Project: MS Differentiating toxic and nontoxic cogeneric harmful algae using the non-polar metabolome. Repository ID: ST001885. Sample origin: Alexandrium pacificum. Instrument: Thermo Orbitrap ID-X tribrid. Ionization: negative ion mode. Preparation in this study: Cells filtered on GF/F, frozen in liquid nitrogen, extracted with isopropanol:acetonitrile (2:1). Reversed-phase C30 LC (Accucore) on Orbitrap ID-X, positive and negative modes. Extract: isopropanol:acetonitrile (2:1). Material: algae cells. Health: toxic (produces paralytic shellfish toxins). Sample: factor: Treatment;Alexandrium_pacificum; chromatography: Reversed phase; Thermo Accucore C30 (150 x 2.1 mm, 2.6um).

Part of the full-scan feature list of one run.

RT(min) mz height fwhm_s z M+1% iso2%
2.63 523.474 1.4e5 8 - - -
2.63 695.547 1.3e5 6 - - -
2.63 381.337 1.3e5 6 - - -
2.63 419.032 1.1e5 6 - - -
2.64 967.568 7.2e5 3 1 48 -
2.64 667.479 7.1e5 4 1 41 -
2.64 755.474 7.1e5 4 1 38 47
2.64 509.386 6.5e5 3 1 34 -
2.64 798.493 5.7e5 2 1 42 -
2.64 682.490 5.6e5 3 1 34 -
2.64 761.488 5.6e5 3 1 54 -
2.64 683.474 5.5e5 7 - - -
2.64 680.474 5.2e5 4 1 30 -
2.64 681.458 5.1e5 9 1 47 -
2.64 955.568 5.0e5 3 1 40 -
2.64 437.364 5.0e5 3 - - -
2.64 761.467 4.8e5 4 1 46 -
2.64 637.447 4.7e5 3 1 58 -
2.64 684.505 4.5e5 3 1 31 -
2.64 497.422 4.5e5 7 - - -
2.64 917.552 4.3e5 2 1 48 100
2.64 923.541 4.3e5 3 1 89 -
2.64 654.495 4.2e5 3 - - -
2.64 911.586 3.9e5 4 - - -
2.64 635.393 3.9e5 3 - - -
2.64 537.417 3.8e5 3 - - -
2.64 949.557 3.8e5 3 1 67 -
2.64 723.484 3.8e5 3 1 58 -
2.64 411.348 3.8e5 4 - - -
2.64 593.478 3.7e5 3 1 51 -
2.64 717.435 3.7e5 6 - - -
2.64 929.522 3.6e5 3 - - -
2.64 685.490 3.5e5 4 1 42 -
2.64 463.380 3.5e5 3 - - -
2.64 897.504 3.4e5 3 1 65 -
2.64 451.380 3.3e5 3 - - -
2.64 816.540 3.2e5 3 - - -
2.64 595.494 3.2e5 6 - - -
2.64 799.477 3.0e5 3 - - -
2.64 609.509 3.0e5 6 1 51 -
2.64 609.473 2.9e5 6 - - -
2.64 581.442 2.9e5 4 - - -
2.64 479.411 2.9e5 9 - - -
2.64 605.442 2.8e5 2 - - -
2.64 818.555 2.7e5 3 - - -
2.64 875.520 2.7e5 3 - - -
2.64 694.490 2.7e5 3 - - -
2.64 728.451 2.6e5 2 - - -
2.64 808.522 2.6e5 3 - - -
2.64 607.494 2.5e5 5 - - -
2.64 651.521 2.5e5 3 - - -
2.64 463.344 2.5e5 2 - - -
2.64 587.431 2.4e5 3 - - -
2.64 623.489 2.3e5 4 1 55 -
2.64 807.451 2.3e5 3 - - -
2.64 547.377 2.3e5 4 - - -
2.64 625.505 2.2e5 3 - - -
2.64 909.570 2.2e5 3 - - -
2.64 631.458 2.2e5 10 - - -
2.64 731.474 2.1e5 10 - - -
2.64 806.481 2.1e5 3 - - -
2.64 596.497 2.0e5 3 - - -
2.64 707.420 2.0e5 2 - - -
2.64 513.381 2.0e5 3 - - -
2.64 425.364 2.0e5 3 - - -
2.64 591.463 2.0e5 2 - - -
2.64 755.428 2.0e5 4 - - -
2.64 808.455 1.9e5 2 - - -
2.64 789.492 1.9e5 3 - - -
2.64 505.427 1.9e5 4 - - -
2.64 860.493 1.9e5 5 - - -
2.64 749.485 1.9e5 5 - - -
2.64 496.365 1.8e5 3 - - -
2.64 621.509 1.8e5 4 - - -
2.64 325.184 1.8e5 4 - - -
2.64 709.422 1.7e5 5 - - -
2.64 655.396 1.7e5 3 - - -
2.64 715.419 1.6e5 4 - - -
2.64 824.517 1.6e5 4 - - -
2.64 758.461 1.6e5 3 - - -
2.64 686.440 1.5e5 6 - - -
2.64 690.471 1.5e5 3 - - -
2.64 679.515 1.5e5 6 - - -
2.64 693.437 1.5e5 6 - - -
2.64 635.525 1.5e5 12 - - -
2.64 351.008 1.5e5 10 - - -
2.64 487.020 1.4e5 20 - - -
2.64 511.365 1.4e5 8 - - -
2.64 653.500 1.3e5 12 - - -
2.64 656.393 1.1e5 2 - - -
2.64 678.458 1.1e5 7 - - -
2.64 707.546 1.1e5 9 - - -
2.65 656.456 7.1e5 4 1 44 17
2.65 525.454 6.7e5 4 1 48 -
2.65 711.448 6.4e5 4 1 41 -
2.65 738.516 5.3e5 2 1 47 -
2.65 883.591 5.0e5 4 1 51 -
2.65 231.932 4.6e5 5 - - -
2.65 173.435 3.9e5 6 - - -
2.65 751.477 3.5e5 3 - - -
2.65 585.400 2.5e5 3 - - -
2.65 745.446 2.4e5 4 - - -
2.65 829.524 2.4e5 2 - - -
2.65 583.494 2.0e5 4 - - -
2.65 828.548 1.9e5 4 - - -
2.65 497.458 1.9e5 4 - - -
2.65 605.479 1.7e5 3 - - -
2.65 555.462 1.7e5 6 - - -
2.65 651.447 1.3e5 6 - - -
2.65 771.427 1.2e5 3 - - -
2.65 483.370 1.2e5 6 - - -
2.66 688.483 6.4e5 3 1 35 -
2.66 1089.511 6.2e5 5 1 69 33
2.66 255.233 4.8e5 6 - - -
2.66 465.303 4.0e5 4 - - -
2.66 992.523 4.0e5 3 1 59 -
2.66 635.453 3.6e5 4 - - -
2.66 927.635 3.3e5 3 1 79 -
2.66 662.464 1.9e5 2 - - -
2.66 696.469 1.7e5 8 - - -
2.66 882.578 1.5e5 5 - - -
2.66 716.452 1.4e5 4 - - -
2.66 897.606 1.4e5 7 - - -
2.66 770.464 1.3e5 8 - - -
2.67 929.528 7.1e5 3 1 61 -
2.67 597.391 5.7e5 4 1 46 -
2.67 688.454 3.3e5 6 1 36 -
2.67 1185.768 2.9e5 2 - - -
2.67 1162.919 1.8e5 9 - - -
2.67 566.487 1.1e5 2 - - -
2.68 1689.970 6.9e5 3 1 85 46
2.68 902.549 6.0e5 4 1 46 -
2.68 672.488 4.7e5 3 1 29 -
2.68 696.506 3.7e5 5 - - -
2.68 883.468 3.4e5 4 1 58 -
2.68 783.436 3.3e5 3 - - -
2.68 687.463 2.2e5 6 1 59 53
2.68 713.402 2.1e5 3 - - -
2.68 523.365 1.9e5 4 - - -
2.68 853.580 1.8e5 6 - - -
2.68 1974.053 1.3e5 3 1 87 -
2.68 1850.227 1.3e5 3 - - -
2.68 1003.564 1.3e5 3 - - -
2.68 479.339 5.2e5 3 1 30 -
2.68 881.628 2.6e5 3 1 58 -
2.68 605.453 2.6e5 4 - - -
2.68 869.451 1.6e5 3 - - -
2.69 1017.472 2.9e5 4 1 47 -
2.69 917.673 2.6e5 4 1 49 -
2.69 718.438 1.7e5 7 - - -
2.69 409.311 1.6e5 2 - - -
2.69 508.233 1.3e5 3 2 67 -
2.69 670.446 1.2e5 4 - - -
2.70 782.488 2.4e5 3 1 37 -
2.70 281.249 2.4e5 4 - - -
2.70 438.404 1.5e5 4 - - -
2.70 1212.916 1.2e5 14 - - -
2.70 936.607 1.2e5 3 - - -
2.70 581.369 1.1e5 5 - - -
2.70 308.998 1.1e5 8 - - -
2.70 769.466 1.1e5 7 - - -
2.71 652.479 3.5e5 4 1 49 -
2.71 437.400 3.1e5 6 - - -
2.71 405.299 2.9e5 3 - - -
2.71 1303.670 2.5e5 4 1 68 -
2.71 838.605 2.4e5 4 1 53 -
2.71 503.390 2.1e5 3 - - -
2.71 382.174 2.0e5 4 - - -
2.71 917.440 1.7e5 3 - - -
2.71 642.450 1.4e5 3 - - -
2.71 669.458 1.2e5 6 - - -
2.71 511.311 1.0e5 3 - - -
2.72 522.381 7.2e5 4 1 45 -
2.72 1022.658 5.0e5 4 1 79 37
2.72 774.516 3.5e5 3 1 48 -
2.72 853.478 3.3e5 3 1 38 -
2.72 431.299 2.8e5 3 - - -
2.72 576.430 2.4e5 3 - - -
2.72 879.559 2.4e5 8 1 61 -
2.72 733.490 2.1e5 12 1 52 -
2.72 1165.618 2.0e5 3 - - -
2.72 1295.823 1.8e5 2 - - -
2.72 774.574 1.5e5 4 - - -
2.72 898.554 1.4e5 4 1 69 -
2.72 809.450 1.4e5 8 - - -
2.72 903.657 1.4e5 3 - - -
2.72 838.496 1.3e5 2 - - -
2.72 1111.508 1.1e5 3 - - -
2.72 170.833 1.0e5 3 - - -
2.73 905.531 7.2e5 3 1 52 15
2.73 670.472 6.9e5 3 1 37 -
2.73 467.411 6.6e5 4 1 24 -
2.73 341.269 3.8e5 3 - - -
2.73 865.544 3.0e5 3 1 39 -
2.73 687.505 2.8e5 5 1 61 -
2.73 622.505 2.4e5 4 - - -
2.73 673.480 2.3e5 4 - - -
2.73 887.541 2.0e5 8 - - -
2.73 635.416 2.0e5 4 - - -
2.73 439.416 1.9e5 4 - - -
2.73 676.420 1.8e5 4 - - -
2.73 809.554 1.7e5 4 - - -
2.73 458.227 1.5e5 3 - - -
2.73 686.504 1.5e5 6 - - -
2.73 490.355 1.5e5 3 - - -
2.73 369.337 1.4e5 4 - - -
2.73 575.370 1.2e5 3 - - -
2.73 509.459 1.2e5 15 - - -
2.73 786.493 1.1e5 3 - - -
2.73 727.435 1.1e5 4 - - -
2.73 641.463 1.1e5 13 - - -
2.73 259.002 1.1e5 7 - - -
2.74 870.454 6.9e5 3 1 51 -
2.74 443.368 6.9e5 3 1 20 -
2.74 1045.536 5.3e5 2 1 52 -
2.74 855.595 5.3e5 4 1 37 -
2.74 837.548 5.0e5 4 1 52 -
2.74 780.522 4.7e5 3 1 47 -
2.74 580.385 3.5e5 3 - - -
2.74 649.408 3.2e5 3 1 47 -
2.74 839.564 2.3e5 3 - - -
2.74 682.472 1.8e5 3 - - -
2.74 729.433 1.8e5 4 1 63 -
2.74 637.385 1.3e5 6 - - -
2.74 698.529 1.3e5 6 - - -
2.74 632.461 1.2e5 3 - - -
2.74 520.365 1.2e5 3 - - -
2.74 759.553 1.1e5 4 - - -
2.74 549.454 1.1e5 9 - - -
2.74 712.502 1.0e5 11 - - -
2.75 738.457 5.1e5 4 1 49 50
2.75 699.423 3.3e5 4 1 33 -
2.75 685.490 3.1e5 5 - - -
2.75 989.548 3.0e5 3 1 53 -
2.75 684.488 2.6e5 3 - - -
2.75 785.452 2.4e5 3 1 48 -
2.75 757.466 2.3e5 3 - - -
2.75 927.617 2.1e5 3 1 46 -
2.75 663.484 2.1e5 3 - - -
2.75 1023.224 1.9e5 3 - - -
2.75 759.482 1.9e5 4 - - -
2.75 789.436 1.9e5 2 - - -
2.75 665.463 1.7e5 8 - - -
2.75 697.526 1.5e5 6 - - -
2.75 547.377 1.4e5 3 - - -
2.75 649.417 1.1e5 2 - - -
2.75 383.353 1.1e5 7 - - -
2.76 787.464 6.1e5 4 1 47 -
2.76 587.431 5.3e5 4 1 41 -
2.76 873.504 4.2e5 4 1 42 -
2.76 1131.754 4.1e5 4 1 70 -
2.76 1744.014 2.7e5 3 1 107 70
2.76 443.273 2.7e5 2 - - -
2.76 768.482 2.5e5 4 1 54 -
2.76 697.407 2.3e5 6 1 41 -
2.76 671.453 1.8e5 8 - - -
2.76 543.161 1.7e5 3 - - -
2.76 1130.757 1.7e5 2 - - -
2.76 700.456 1.5e5 7 - - -
2.76 659.429 1.2e5 4 - - -
2.77 1004.558 5.7e5 4 - - -
2.77 815.598 4.5e5 2 1 49 -
2.77 761.488 1.6e5 4 - - -
2.77 709.490 1.4e5 15 - - -
2.77 918.555 1.2e5 17 - - -
2.77 553.449 1.0e5 2 - - -
2.78 783.506 5.7e5 6 1 45 17
2.78 1768.015 5.4e5 3 1 134 77
2.78 765.459 4.0e5 3 1 43 -
2.78 695.510 2.8e5 4 1 28 -
2.78 851.564 2.3e5 12 1 58 -
2.78 835.467 2.0e5 6 1 59 -
2.78 858.574 1.9e5 8 1 54 -
2.78 859.467 1.6e5 3 - - -
2.78 818.082 1.5e5 2 - - -
2.78 991.520 1.4e5 4 - - -
2.78 804.925 1.3e5 3 - - -
2.78 1531.920 1.2e5 2 - - -
2.78 469.402 1.2e5 4 - - -
2.78 1644.057 1.1e5 3 - - -
2.78 850.550 1.1e5 4 - - -
2.78 701.440 1.1e5 6 - - -
2.79 682.526 6.8e5 4 1 61 -
2.79 860.590 5.2e5 7 1 58 17
2.79 710.485 2.8e5 4 1 46 -
2.79 866.470 1.9e5 3 - - -
2.79 923.447 1.8e5 3 - - -
2.79 857.506 1.6e5 4 1 79 -
2.79 711.505 1.4e5 8 - - -
2.79 1646.923 1.1e5 4 - - -
2.79 858.559 1.0e5 2 - - -
2.80 480.370 6.1e5 4 1 34 -
2.80 457.402 3.6e5 3 1 24 -
2.80 1069.536 2.6e5 3 1 54 -
2.80 735.436 2.3e5 4 1 46 -
2.80 683.485 2.2e5 3 - - -
2.80 847.521 2.0e5 4 - - -
2.80 1118.525 1.6e5 4 - - -
2.80 821.553 1.4e5 8 - - -
2.80 358.994 1.3e5 6 - - -
2.80 824.462 1.3e5 3 - - -
2.80 1141.617 1.2e5 3 - - -
2.80 849.548 1.1e5 8 - - -
2.80 656.466 5.9e5 3 1 34 33
2.80 783.436 2.3e5 4 1 55 -
2.80 451.380 2.3e5 10 1 40 -
2.80 620.489 1.5e5 6 - - -
2.80 1013.549 1.4e5 3 1 52 -
2.80 672.497 1.4e5 4 - - -
2.80 565.520 1.0e5 11 - - -
2.81 657.412 5.5e5 4 1 38 -
2.81 837.483 4.5e5 3 1 49 -
2.81 561.415 4.1e5 4 1 37 -
2.81 823.569 4.0e5 4 1 57 -
2.81 702.479 2.3e5 2 1 43 -
2.81 639.484 2.2e5 4 - - -
2.81 796.504 1.4e5 4 - - -
2.81 851.441 1.3e5 4 - - -
2.82 833.509 6.3e5 4 1 47 -
2.82 721.469 4.9e5 7 1 45 -
2.82 541.412 4.9e5 4 1 35 -
2.82 734.483 4.6e5 3 1 39 -
2.82 649.468 2.7e5 6 1 48 -
2.82 690.468 2.0e5 7 - - -
2.82 684.477 1.9e5 8 - - -
2.82 713.464 1.7e5 13 - - -
2.82 853.543 1.3e5 2 - - -
2.82 794.452 1.3e5 3 - - -
2.83 715.418 4.4e5 3 1 41 -
2.83 637.432 4.1e5 5 1 40 -
2.83 862.548 2.6e5 4 1 48 -
2.83 744.454 2.0e5 4 - - -
2.83 727.500 1.5e5 5 - - -
2.83 795.542 1.2e5 3 - - -
2.84 881.575 5.5e5 4 1 57 -
2.84 663.484 1.6e5 3 - - -
2.84 783.491 1.1e5 8 - - -
2.84 563.504 1.1e5 2 - - -
2.84 327.290 1.1e5 4 - - -
2.85 634.469 6.6e5 4 1 38 12
2.85 664.479 6.3e5 5 1 41 -
2.85 957.559 5.2e5 4 1 81 31
2.85 756.527 4.0e5 4 - - -
2.85 757.530 3.2e5 3 - - -
2.85 1118.545 3.0e5 5 1 50 -
2.85 669.514 2.6e5 4 - - -
2.85 868.486 2.3e5 5 - - -
2.85 650.465 1.7e5 4 - - -
2.85 967.665 1.5e5 6 1 67 -
2.85 1270.771 1.2e5 3 - - -
2.85 667.527 1.2e5 6 - - -
2.86 767.474 3.7e5 2 - - -
2.86 590.445 3.1e5 3 1 56 -
2.86 1727.041 3.1e5 3 1 44 -
2.86 788.486 2.8e5 4 - - -
2.86 1726.044 1.8e5 4 - - -
2.86 727.455 1.6e5 7 - - -
2.86 833.483 1.5e5 4 - - -
2.86 767.461 1.4e5 3 - - -
2.86 698.485 1.3e5 6 - - -
2.86 820.122 1.2e5 3 - - -
2.87 861.483 4.2e5 4 1 86 -
2.87 1491.919 2.4e5 3 1 81 -
2.87 623.525 1.3e5 14 - - -
2.87 725.504 1.2e5 3 - - -
2.88 1916.124 5.2e5 4 1 147 88
2.88 761.488 4.9e5 4 1 39 -
2.88 1117.542 3.9e5 6 - - -
2.88 740.532 3.2e5 3 1 44 -
2.88 672.461 2.1e5 4 - - -
2.88 677.440 1.8e5 4 - - -
2.88 1020.553 1.7e5 4 - - -
2.88 724.501 1.6e5 4 - - -
2.88 673.466 1.5e5 5 - - -
2.88 566.487 1.3e5 9 - - -
2.89 680.511 4.3e5 4 1 36 -
2.89 839.564 3.9e5 4 1 45 -
2.89 669.458 3.4e5 4 1 48 -
2.89 911.586 3.0e5 5 1 52 -
2.89 173.436 2.9e5 6 - - -
2.89 996.536 1.8e5 4 - - -
2.89 533.459 1.6e5 7 - - -
2.89 785.429 1.6e5 3 - - -
2.89 716.451 1.5e5 7 - - -
2.89 1682.004 1.5e5 3 - - -
2.89 718.467 1.3e5 10 - - -
2.89 945.480 1.2e5 3 - - -
2.90 796.468 4.7e5 3 1 60 -
2.90 589.447 4.7e5 4 1 49 -
2.90 580.339 4.6e5 4 1 47 -
2.90 750.477 4.5e5 4 1 39 -
2.90 925.463 3.2e5 5 1 41 -
2.90 1037.239 3.1e5 4 - - -
2.90 1073.558 2.8e5 7 1 32 -
2.90 703.456 2.5e5 7 - - -
2.90 521.459 1.9e5 10 - - -
2.90 803.197 1.5e5 3 - - -
2.90 941.633 1.3e5 4 - - -
2.90 665.463 1.3e5 11 - - -
2.90 670.445 1.2e5 4 - - -
